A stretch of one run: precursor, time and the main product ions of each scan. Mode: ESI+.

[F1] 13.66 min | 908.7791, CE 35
m/z,RA
95.086,24
104.952,14
129.952,14
133.086,27
165.091,19
327.863,21
531.409,21
592.540,38
593.542,35
622.946,21
748.363,24
829.003,22
884.352,24
908.777,100

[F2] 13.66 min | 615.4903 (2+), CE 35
m/z,RA
117.091,13
133.086,100
134.090,11
147.352,20
147.363,19
173.462,51
177.113,38
199.125,12
221.139,27
415.255,24
416.259,30
598.461,37
615.489,39
1036.781,11

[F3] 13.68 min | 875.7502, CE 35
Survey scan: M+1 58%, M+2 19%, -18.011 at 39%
m/z,RA
95.086,1
137.096,3
149.096,1
163.112,3
165.091,100
177.091,3
179.107,2
191.107,2
205.123,5
219.138,2
411.364,1
429.374,55
447.385,11
576.507,1

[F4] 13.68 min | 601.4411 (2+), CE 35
m/z,RA
133.086,26
157.915,7
173.458,100
177.112,19
335.204,7
416.259,9
417.260,10
479.823,7
609.915,8
639.958,9
720.731,7
809.832,8
870.455,9
950.440,7

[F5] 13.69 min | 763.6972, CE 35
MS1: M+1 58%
m/z,RA
98.926,1
106.914,1
118.947,2
119.964,1
127.031,1
154.165,2
159.112,2
227.106,3
292.363,2
479.390,19
493.405,3
602.404,2
745.688,59
763.698,100

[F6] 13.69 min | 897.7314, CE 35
m/z,RA
95.086,5
109.101,4
112.902,4
121.102,5
128.865,4
134.983,4
203.068,13
229.994,5
261.885,5
368.876,5
451.357,9
469.367,100
862.849,14
897.730,20

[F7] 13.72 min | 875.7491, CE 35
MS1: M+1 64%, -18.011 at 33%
m/z,RA
95.086,1
137.096,2
163.112,3
165.091,100
177.091,2
191.107,1
205.123,4
303.233,1
429.374,46
447.385,12
561.122,1
576.504,1
638.763,1
759.418,1

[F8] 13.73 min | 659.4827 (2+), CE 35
m/z,RA
133.086,14
173.458,100
173.467,15
186.468,8
204.428,8
217.185,10
233.362,8
250.940,8
355.968,8
445.823,9
489.309,9
632.735,9
712.062,9
906.474,9

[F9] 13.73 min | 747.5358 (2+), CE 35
m/z,RA
133.086,9
140.433,7
163.386,7
171.780,8
173.462,100
177.111,9
184.407,7
238.643,7
248.229,9
311.803,8
344.171,8
488.031,10
1003.216,10
1469.841,11

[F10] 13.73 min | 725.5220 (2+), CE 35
m/z,RA
133.086,9
138.164,6
168.253,8
173.461,100
188.415,7
214.575,8
233.856,8
365.614,8
426.608,9
536.863,10
666.698,8
863.186,9
1166.362,10
1431.296,9

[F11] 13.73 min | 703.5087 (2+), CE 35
m/z,RA
133.086,32
142.672,15
147.344,17
147.354,44
147.364,27
173.460,100
211.190,14
468.204,13
586.654,14
679.017,16
726.229,15
919.025,16
1272.170,14
1337.193,14

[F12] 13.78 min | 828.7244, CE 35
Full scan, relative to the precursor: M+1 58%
m/z,RA
92.079,1
92.082,2
95.085,2
109.101,2
123.117,2
133.101,1
135.117,2
161.133,2
184.074,1
264.269,4
369.353,2
386.380,100
443.354,21
828.723,94

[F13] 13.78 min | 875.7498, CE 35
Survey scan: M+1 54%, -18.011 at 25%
m/z,RA
137.096,3
165.091,100
177.091,2
205.123,4
429.374,59
447.385,10
575.504,10
576.507,19
577.519,5
578.523,10
601.520,5
602.523,12
603.535,2
604.539,6

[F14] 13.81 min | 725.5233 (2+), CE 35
m/z,RA
133.086,92
173.460,100
177.112,46
199.126,12
221.139,29
273.484,9
341.344,11
353.217,10
385.369,9
397.243,12
872.539,10
913.456,9
960.594,11
1212.880,15

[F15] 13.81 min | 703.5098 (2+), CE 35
m/z,RA
133.086,100
173.457,72
173.466,24
177.112,46
199.126,14
221.139,27
276.210,9
341.341,11
504.309,15
568.854,11
686.516,11
811.487,10
1036.774,12
1168.854,10

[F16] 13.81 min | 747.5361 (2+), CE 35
m/z,RA
133.086,63
173.460,100
177.112,36
221.139,16
251.666,9
381.491,9
385.370,8
504.116,8
548.336,13
675.007,9
730.539,21
739.523,9
1048.656,9
1212.886,9

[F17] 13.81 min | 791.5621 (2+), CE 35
m/z,RA
133.086,56
173.454,17
173.463,100
177.113,41
178.116,11
221.139,20
337.557,9
341.341,12
397.245,10
432.963,9
576.335,10
774.564,21
783.552,17
1137.698,10

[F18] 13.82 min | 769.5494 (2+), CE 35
m/z,RA
131.071,9
133.086,100
173.461,83
177.112,57
199.126,12
221.139,36
265.165,10
283.177,13
341.342,15
385.369,10
523.509,29
524.513,74
769.551,28
1212.874,10

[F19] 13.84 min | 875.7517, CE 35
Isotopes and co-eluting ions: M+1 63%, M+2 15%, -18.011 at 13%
m/z,RA
137.096,2
149.096,1
163.112,3
165.091,100
177.091,2
191.107,3
205.123,5
233.154,1
401.343,1
411.364,1
429.374,62
447.384,4
576.507,2
602.525,1

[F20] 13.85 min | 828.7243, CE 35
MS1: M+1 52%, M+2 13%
m/z,RA
95.086,2
109.101,2
135.117,2
147.117,2
161.133,2
184.074,2
264.269,8
369.353,3
386.380,100
443.354,22
630.621,6
648.630,3
810.687,3
828.724,80

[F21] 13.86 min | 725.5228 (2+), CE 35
m/z,RA
133.086,100
173.456,41
173.465,44
177.112,42
199.126,13
221.139,23
243.152,15
341.343,16
355.791,10
397.242,11
717.009,11
725.521,15
872.542,11
1048.648,13

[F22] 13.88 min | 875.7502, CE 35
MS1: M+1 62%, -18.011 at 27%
m/z,RA
165.091,100
166.095,38
167.096,4
205.123,3
206.126,3
429.374,27
430.378,53
431.381,23
448.388,3
577.519,7
578.523,17
603.534,3
604.538,8
606.554,4

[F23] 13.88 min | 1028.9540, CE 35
m/z,RA
107.085,47
109.101,100
121.101,81
123.117,86
135.117,45
147.117,60
149.133,76
155.876,41
163.149,55
175.148,56
184.888,48
274.118,51
337.286,53
959.647,56

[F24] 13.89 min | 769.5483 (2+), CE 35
m/z,RA
133.086,80
173.460,100
177.112,43
221.139,23
341.343,20
385.369,14
524.513,24
761.539,14
769.546,10
1048.646,13
1168.853,10
1169.857,10
1212.884,11
1301.942,10

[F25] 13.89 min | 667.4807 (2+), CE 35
m/z,RA
131.170,6
133.086,66
134.090,9
143.092,7
162.344,7
173.458,100
177.113,34
213.844,8
221.139,21
313.311,10
358.732,7
515.108,9
632.633,14
650.648,21

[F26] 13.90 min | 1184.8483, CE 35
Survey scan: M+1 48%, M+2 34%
m/z,RA
111.086,42
117.091,56
133.086,100
139.078,52
231.753,65
266.081,71
324.178,79
480.966,83
1074.894,70

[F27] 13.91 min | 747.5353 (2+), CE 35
m/z,RA
133.086,59
141.647,6
170.505,6
173.461,100
177.112,22
221.139,15
226.075,7
320.155,6
365.469,8
509.203,8
730.538,18
739.521,12
1110.167,7
1119.682,7

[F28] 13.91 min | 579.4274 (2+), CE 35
m/z,RA
117.091,8
133.086,64
161.119,8
169.317,9
169.836,7
173.462,100
177.112,26
197.789,7
199.125,14
221.139,18
283.175,9
313.310,9
740.466,12
828.518,15

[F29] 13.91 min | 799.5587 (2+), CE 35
m/z,RA
133.086,76
173.461,100
177.113,35
208.146,13
221.139,27
236.274,14
243.152,13
246.569,13
313.313,14
571.749,13
687.418,13
799.558,17
882.523,14
1228.079,14

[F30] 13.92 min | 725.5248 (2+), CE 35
m/z,RA
133.086,100
173.455,14
173.464,31
177.112,54
199.126,11
221.139,30
243.152,11
309.192,9
341.343,14
353.219,10
385.369,9
725.521,9
1168.852,13
1212.874,10

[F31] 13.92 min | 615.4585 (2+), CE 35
m/z,RA
117.091,8
133.086,100
134.090,9
173.459,39
177.112,40
199.125,16
221.139,17
341.342,8
415.255,18
416.259,26
598.462,34
828.519,7
948.723,7
1036.772,8

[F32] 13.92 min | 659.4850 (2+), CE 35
m/z,RA
117.091,13
133.086,100
173.464,14
177.112,52
199.126,21
221.139,34
243.152,14
283.176,10
341.343,13
385.369,14
459.281,17
460.286,32
642.488,49
1080.797,11

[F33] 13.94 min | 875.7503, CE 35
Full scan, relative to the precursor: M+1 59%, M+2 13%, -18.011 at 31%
m/z,RA
95.086,1
137.096,3
149.096,2
163.112,3
165.091,100
175.112,1
177.091,2
179.107,2
191.107,2
205.123,5
219.138,1
429.374,60
447.385,3
576.507,1

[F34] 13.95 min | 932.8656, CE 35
m/z,RA
95.086,25
109.101,29
165.091,18
349.763,18
454.024,22
509.082,20
575.502,25
603.537,34
619.564,25
631.569,30
633.583,100
635.600,30
659.599,54
661.616,54

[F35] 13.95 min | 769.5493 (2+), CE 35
m/z,RA
131.070,9
133.086,98
171.313,9
173.455,63
173.464,100
177.112,41
199.126,11
212.511,10
221.139,33
341.341,17
641.107,12
769.548,16
1169.854,15
1323.540,12

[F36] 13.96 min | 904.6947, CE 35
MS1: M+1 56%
m/z,RA
118.889,21
133.086,53
138.860,26
142.920,28
177.112,30
604.540,43
605.548,54
606.554,100
735.050,32
741.389,29
757.964,35
804.790,30
836.525,33
839.686,30

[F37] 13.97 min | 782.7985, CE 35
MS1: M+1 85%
m/z,RA
85.101,6
310.862,4
310.969,4
332.925,5
428.136,4
483.031,4
509.456,6
509.495,11
516.013,4
523.473,5
523.514,6
537.526,100
629.764,4
637.365,4

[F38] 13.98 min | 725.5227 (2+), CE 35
m/z,RA
133.086,54
134.089,12
173.454,30
173.463,100
177.113,20
218.930,10
237.471,11
263.408,10
276.497,9
293.455,10
341.341,12
353.370,10
1274.129,11
1293.839,12

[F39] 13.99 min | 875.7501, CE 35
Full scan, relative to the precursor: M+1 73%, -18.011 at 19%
m/z,RA
137.096,3
149.096,1
163.112,2
165.091,100
177.091,2
179.107,1
191.107,2
205.123,4
401.342,1
429.374,42
447.385,2
576.504,1

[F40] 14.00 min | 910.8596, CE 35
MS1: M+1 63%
m/z,RA
95.086,4
151.901,3
165.091,19
177.092,3
189.091,5
191.107,7
399.326,3
520.633,3
581.530,13
637.593,78
665.625,100
721.688,31
875.861,3
892.654,5

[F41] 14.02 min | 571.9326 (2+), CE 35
m/z,RA
133.086,58
134.089,11
173.458,100
173.467,15
177.112,25
178.116,10
283.176,9
371.229,13
372.232,20
373.236,20
433.293,9
555.437,32
573.509,11
1134.411,9

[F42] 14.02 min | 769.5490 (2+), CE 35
m/z,RA
133.086,71
144.461,10
173.457,100
173.466,28
177.112,36
186.565,9
208.054,10
385.367,11
550.797,10
552.233,12
761.034,18
769.547,14
1288.304,12
1482.078,11

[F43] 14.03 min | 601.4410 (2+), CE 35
m/z,RA
133.086,100
147.345,20
147.355,68
147.365,40
147.374,21
173.455,35
173.464,94
177.112,41
221.139,37
296.845,20
367.371,20
583.842,20
737.720,21
772.588,20

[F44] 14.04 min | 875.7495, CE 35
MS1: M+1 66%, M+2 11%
m/z,RA
109.101,1
137.096,2
163.112,3
165.091,100
177.091,2
179.107,2
191.107,2
205.123,5
429.374,45
447.385,3
576.508,4
577.520,1
578.524,1
602.524,2

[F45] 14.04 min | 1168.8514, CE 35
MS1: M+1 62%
m/z,RA
117.091,26
133.086,100
171.179,31
177.113,50
178.871,33
255.099,33
259.180,33
337.973,34
341.341,40
364.116,40
390.422,40
396.057,39
413.373,41
1152.826,64

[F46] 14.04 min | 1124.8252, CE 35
m/z,RA
124.041,45
132.075,48
132.156,44
133.086,100
177.112,60
186.893,48
190.074,54
193.974,53
222.808,63
448.795,61
477.700,65
488.075,62
505.043,72
781.508,65

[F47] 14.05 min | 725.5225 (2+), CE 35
m/z,RA
133.086,100
134.090,20
147.337,23
147.356,53
147.367,34
147.376,24
173.457,98
173.466,31
177.113,65
541.160,21
662.581,21
718.011,24
858.999,21
1006.629,26

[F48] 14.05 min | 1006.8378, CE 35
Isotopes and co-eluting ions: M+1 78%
m/z,RA
109.101,41
121.101,62
123.117,39
144.152,35
149.133,49
161.133,45
163.148,38
177.165,34
187.076,100
280.260,47
380.913,42
394.651,47
630.623,46
768.062,45

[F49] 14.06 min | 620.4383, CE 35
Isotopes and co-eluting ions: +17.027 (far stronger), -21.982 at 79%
m/z,RA
89.060,53
133.086,41
177.112,21
227.201,20
233.190,18
236.237,12
239.149,11
262.253,16
264.269,24
277.216,24
321.244,11
602.584,11
603.412,46
620.442,100

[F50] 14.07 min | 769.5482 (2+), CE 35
m/z,RA
133.086,68
161.118,8
173.460,100
177.112,39
199.126,12
221.139,14
275.676,8
341.343,10
385.369,10
441.880,8
496.446,9
513.386,8
769.542,16
973.353,8

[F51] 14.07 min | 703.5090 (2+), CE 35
m/z,RA
133.086,27
173.457,100
173.466,36
309.496,9
344.333,9
463.546,9
497.482,10
589.593,10
637.034,12
705.507,34
705.584,56
705.705,30
819.245,9
947.226,10

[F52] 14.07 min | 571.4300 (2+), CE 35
m/z,RA
133.086,100
147.345,25
147.355,44
147.365,25
173.457,74
173.466,30
177.112,38
221.139,28
371.230,25
372.232,28
373.234,24
419.544,16
555.437,43
573.366,47

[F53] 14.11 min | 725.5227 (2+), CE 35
m/z,RA
133.086,59
162.237,6
173.454,22
173.463,100
177.112,33
221.139,26
353.219,7
418.952,6
662.473,7
717.510,9
725.520,12
784.491,7
1213.881,8
1297.282,7

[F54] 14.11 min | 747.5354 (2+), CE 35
m/z,RA
133.086,50
173.457,100
173.466,36
177.112,27
195.823,9
221.139,9
283.176,9
434.347,9
543.731,9
656.081,10
740.521,13
749.040,16
798.004,11
1220.666,9

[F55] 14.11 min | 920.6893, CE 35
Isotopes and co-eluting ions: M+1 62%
m/z,RA
95.085,42
104.866,43
133.086,79
151.148,56
165.092,52
167.812,55
260.052,66
320.275,66
362.363,69
479.287,68
620.575,70
634.591,100
724.747,67
863.701,70

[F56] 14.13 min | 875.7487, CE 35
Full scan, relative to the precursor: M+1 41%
m/z,RA
163.112,4
165.091,100
205.123,5
265.253,2
429.375,42
447.385,4
575.504,5
576.509,11
577.520,3
578.525,6
602.524,4
700.221,2
861.079,2
875.743,3

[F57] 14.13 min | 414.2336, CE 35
m/z,RA
89.060,10
106.065,14
108.846,4
110.860,5
121.065,9
133.086,5
271.154,12
414.233,100

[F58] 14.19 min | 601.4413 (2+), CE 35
m/z,RA
133.086,73
134.090,20
147.348,22
147.357,55
147.368,26
147.376,22
147.387,20
173.457,100
173.466,35
177.112,25
317.133,22
416.259,25
417.262,26
957.842,21

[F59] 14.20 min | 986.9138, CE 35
m/z,RA
97.101,11
115.096,7
120.144,6
156.849,8
197.182,9
216.090,10
249.302,9
404.913,12
545.196,12
575.505,12
603.537,61
645.315,12
687.631,100
715.662,16

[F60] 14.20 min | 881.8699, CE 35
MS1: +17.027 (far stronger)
m/z,RA
95.086,67
115.053,56
123.117,74
161.837,61
227.987,65
230.847,69
240.009,81
254.861,71
287.727,75
458.547,75
502.484,100
507.546,90
549.678,95
618.784,93

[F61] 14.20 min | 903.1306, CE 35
m/z,RA
200.243,12
212.779,12
287.333,13
312.049,12
330.194,11
334.133,11
353.359,11
363.894,12
489.495,12
603.535,100
631.566,15
665.594,14
677.798,12
720.597,14

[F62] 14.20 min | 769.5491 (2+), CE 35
m/z,RA
133.086,100
173.455,30
173.464,58
177.112,41
221.139,27
265.165,10
309.191,10
341.343,16
385.369,14
761.534,14
769.547,20
872.545,12
1048.657,10
1168.846,9

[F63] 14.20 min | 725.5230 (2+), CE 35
m/z,RA
133.086,99
134.089,13
173.461,100
177.112,52
178.116,12
221.139,22
265.165,10
283.175,10
341.341,10
342.347,10
717.514,13
718.011,12
1125.835,9
1257.901,9

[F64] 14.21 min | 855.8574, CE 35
m/z,RA
91.054,37
95.086,42
109.024,31
109.101,32
125.935,33
165.091,83
190.973,41
196.948,42
357.164,51
626.338,75
650.003,61
797.716,100
837.842,74

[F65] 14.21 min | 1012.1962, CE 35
m/z,RA
104.051,52
152.174,69
180.805,72
238.855,87
255.273,76
288.105,85
293.809,83
312.841,100
570.816,97

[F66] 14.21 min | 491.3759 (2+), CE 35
m/z,RA
131.306,5
133.086,23
158.244,5
173.454,29
173.463,100
177.113,11
181.844,5
225.303,5
237.929,7
272.928,5
365.096,7
441.540,6
521.945,8
541.694,6

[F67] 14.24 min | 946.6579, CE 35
m/z,RA
95.086,58
133.086,100
134.089,41
147.118,54
151.931,42
177.113,79
221.139,60
266.126,51
405.680,57
466.069,54
633.585,66
647.598,84
830.935,53
843.780,59

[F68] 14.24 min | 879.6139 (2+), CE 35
m/z,RA
149.133,4
173.460,17
197.081,14
475.452,9
577.519,5
579.535,15
580.539,24
599.503,5
607.565,9
608.570,17
863.857,8
864.619,3
881.617,48
881.757,100

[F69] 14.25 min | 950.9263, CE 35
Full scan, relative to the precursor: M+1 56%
m/z,RA
95.086,77
109.101,78
111.117,50
133.086,59
135.117,63
223.029,49
376.068,64
420.730,54
421.012,55
452.364,69
487.450,54
587.602,60
861.810,59
915.891,100

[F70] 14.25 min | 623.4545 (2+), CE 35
m/z,RA
117.091,16
133.086,100
173.462,61
177.112,62
199.125,13
221.139,40
265.164,11
309.192,10
357.337,15
615.445,9
767.469,13
828.518,10
872.539,11
920.694,11

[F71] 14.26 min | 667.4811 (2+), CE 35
m/z,RA
133.086,100
147.334,14
147.342,13
147.352,25
147.364,33
147.373,20
173.462,79
177.113,52
221.139,28
283.264,16
311.294,14
481.830,13
516.759,14
772.829,13

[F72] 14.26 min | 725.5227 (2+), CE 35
m/z,RA
133.086,100
173.457,99
173.466,37
177.112,47
207.639,12
221.139,29
283.176,15
324.574,11
341.342,14
717.008,12
725.526,14
1048.656,13
1169.860,11
1299.592,12

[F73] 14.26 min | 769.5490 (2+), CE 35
m/z,RA
133.086,100
173.454,31
173.464,81
177.113,41
207.639,11
221.139,17
265.165,11
333.392,10
341.341,10
652.705,9
769.551,18
1125.611,11
1256.895,10
1345.959,12

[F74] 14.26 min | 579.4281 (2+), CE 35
m/z,RA
117.091,15
133.086,100
173.456,52
173.466,31
177.113,41
221.139,25
265.166,12
357.338,10
393.237,8
679.412,10
833.659,8
851.862,8
865.457,9
1017.744,8

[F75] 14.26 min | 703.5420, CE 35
m/z,RA
85.102,14
87.045,21
89.060,100
117.092,10
133.087,65
177.114,37
199.127,7
205.179,5
219.125,7
221.140,11
248.025,5
300.787,6
686.522,7
703.547,10

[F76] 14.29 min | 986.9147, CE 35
m/z,RA
117.097,12
171.204,12
275.164,16
283.250,15
293.167,15
305.195,15
384.813,17
384.997,17
492.571,17
601.521,36
687.630,100
689.646,32
729.779,17
964.382,18

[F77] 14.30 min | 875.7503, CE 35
m/z,RA
165.091,100
328.286,23
383.654,18
429.373,51
470.325,23
548.211,20
576.509,26
602.524,23

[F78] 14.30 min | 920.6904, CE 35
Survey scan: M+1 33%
m/z,RA
94.904,39
119.025,62
120.986,52
127.847,57
133.086,81
165.091,100
246.022,71
343.010,90
408.738,81
493.238,80
559.858,83
736.893,92
901.974,83

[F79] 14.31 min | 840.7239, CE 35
m/z,RA
116.060,4
124.097,5
149.191,5
171.028,5
182.964,6
203.226,6
216.237,6
227.201,8
252.843,7
299.141,7
343.006,7
424.127,8
795.702,28
840.722,100

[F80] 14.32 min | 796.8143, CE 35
m/z,RA
89.060,6
103.852,5
116.025,6
118.960,6
127.946,6
158.962,10
227.201,19
315.887,9
523.472,22
523.510,19
537.526,16
540.897,9
551.506,10
551.541,100

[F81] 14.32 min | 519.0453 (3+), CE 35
m/z,RA
133.086,49
147.335,14
147.343,17
147.355,41
147.364,21
147.374,22
173.462,100
177.113,42
188.500,13
311.588,16
382.301,16
478.638,15
484.997,16
503.308,74

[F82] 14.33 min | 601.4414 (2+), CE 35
m/z,RA
133.086,38
173.462,100
177.112,11
220.857,6
221.138,14
249.802,7
254.612,7
280.096,7
377.013,8
416.260,13
417.261,24
585.449,9
596.386,8
1070.146,9

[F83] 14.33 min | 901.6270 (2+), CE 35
m/z,RA
147.345,5
147.355,12
147.366,6
173.463,24
275.375,5
602.524,4
603.296,4
603.535,100
604.541,8
605.546,8
631.567,5
766.785,4
884.922,5
1031.904,5

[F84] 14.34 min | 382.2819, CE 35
m/z,RA
105.095,75
115.076,81
157.086,68
217.225,76
309.751,100
365.052,69

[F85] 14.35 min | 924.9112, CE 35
m/z,RA
95.086,2
109.101,1
121.101,2
133.086,1
136.088,1
164.083,11
165.091,25
205.122,3
429.376,2
430.382,100
430.417,2
737.482,2
871.864,2
889.876,5

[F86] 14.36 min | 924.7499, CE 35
m/z,RA
95.086,2
109.101,1
133.086,3
164.083,11
165.091,25
205.123,5
263.739,1
337.110,1
429.373,3
430.382,100
430.416,2
479.907,1
871.861,2
889.879,2

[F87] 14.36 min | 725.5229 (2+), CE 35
m/z,RA
133.086,41
162.774,6
173.453,18
173.463,100
177.112,11
269.918,6
312.734,7
382.818,6
393.589,6
401.153,6
713.640,6
793.856,6
823.200,6
1134.755,6

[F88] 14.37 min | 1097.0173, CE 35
m/z,RA
107.086,100
109.101,51
119.086,46
121.101,65
125.856,54
149.133,77
182.846,61
265.113,78
396.087,79
462.932,78

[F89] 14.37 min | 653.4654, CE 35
m/z,RA
89.060,100
104.883,69
152.084,87
211.068,82
259.169,88
327.989,86
420.766,68
465.702,85
601.736,76

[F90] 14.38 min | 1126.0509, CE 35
m/z,RA
109.060,32
133.086,100
177.112,49
177.173,40
221.139,46
236.765,38
266.081,38
307.901,38
367.266,40
405.953,37
509.531,36
826.619,41
830.820,41
1108.809,52

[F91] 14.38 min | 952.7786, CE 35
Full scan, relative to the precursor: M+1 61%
m/z,RA
95.085,1
164.083,9
165.091,17
186.944,2
192.241,2
205.122,3
213.920,2
234.287,2
366.784,2
430.347,4
430.381,100
492.924,2
712.319,2
832.109,2

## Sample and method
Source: Homo sapiens
Acquired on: Obitrap ID-X Tribrid
Method: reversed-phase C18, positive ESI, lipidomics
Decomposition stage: Skeletonised
Material: tibial bone
Time: 219 days post-mortem
Clinical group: deceased body donor
Dataset: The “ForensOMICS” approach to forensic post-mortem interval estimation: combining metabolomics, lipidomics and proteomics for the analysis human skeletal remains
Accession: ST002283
